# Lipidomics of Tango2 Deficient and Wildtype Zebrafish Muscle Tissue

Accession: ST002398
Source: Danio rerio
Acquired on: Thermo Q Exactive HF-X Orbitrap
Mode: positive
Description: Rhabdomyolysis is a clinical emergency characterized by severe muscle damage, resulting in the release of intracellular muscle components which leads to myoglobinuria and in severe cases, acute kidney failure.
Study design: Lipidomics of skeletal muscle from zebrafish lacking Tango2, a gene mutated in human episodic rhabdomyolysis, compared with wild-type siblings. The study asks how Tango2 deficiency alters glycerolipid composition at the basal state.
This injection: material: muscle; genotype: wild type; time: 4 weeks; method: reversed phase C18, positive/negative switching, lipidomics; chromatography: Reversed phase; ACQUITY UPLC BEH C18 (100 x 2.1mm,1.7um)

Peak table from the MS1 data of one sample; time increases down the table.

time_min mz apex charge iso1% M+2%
10.14 1626.1862 5.9e7 1 88 65
10.14 749.5869 3.8e7 1 22 -
10.14 1538.1578 3.8e7 1 108 -
10.14 1588.1732 2.7e7 1 89 -
10.14 1574.1231 1.5e7 - - -
10.14 1598.1566 1.5e7 1 91 -
10.14 218.8587 1.3e7 - - -
10.14 1694.2101 1.1e7 1 88 -
10.14 690.5078 9.2e6 1 28 -
10.14 1686.2069 9.2e6 1 163 80
10.14 781.6262 7.8e6 - - -
10.14 1624.1764 7.6e6 1 85 -
10.14 1533.1652 7.4e6 1 105 -
10.14 1634.1879 6.8e6 - - -
10.14 705.5616 5.9e6 - - -
10.14 339.2893 5.6e6 - - -
10.16 824.6129 4.6e7 1 39 -
10.16 682.5622 3.9e7 1 48 -
10.16 1614.1675 2.2e7 1 96 -
10.16 520.5093 1.5e7 1 36 -
10.16 799.5960 1.2e7 - - -
10.16 264.2687 1.1e7 - - -
10.16 1710.2076 1.1e7 1 121 77
10.16 700.5723 9.6e6 - - -
10.16 1652.2019 7.3e6 1 110 -
10.16 1204.3352 6.0e6 - - -
10.16 890.6276 5.9e6 - - -
10.16 282.2792 3.3e6 - - -
10.16 1353.3743 3.2e6 - - -
10.16 1501.4104 3.0e6 - - -
10.18 615.4991 2.5e7 1 53 -
10.18 632.5256 1.3e7 - - -
10.18 597.4883 1.2e7 - - -
10.18 335.2579 9.5e6 - - -
10.18 776.6073 8.6e6 - - -
10.18 982.2793 5.2e6 - - -
10.18 1658.1983 4.5e6 - - -
10.18 844.5807 3.4e6 - - -
10.20 1526.1742 2.7e7 - - -
10.20 830.5688 2.7e7 1 46 -
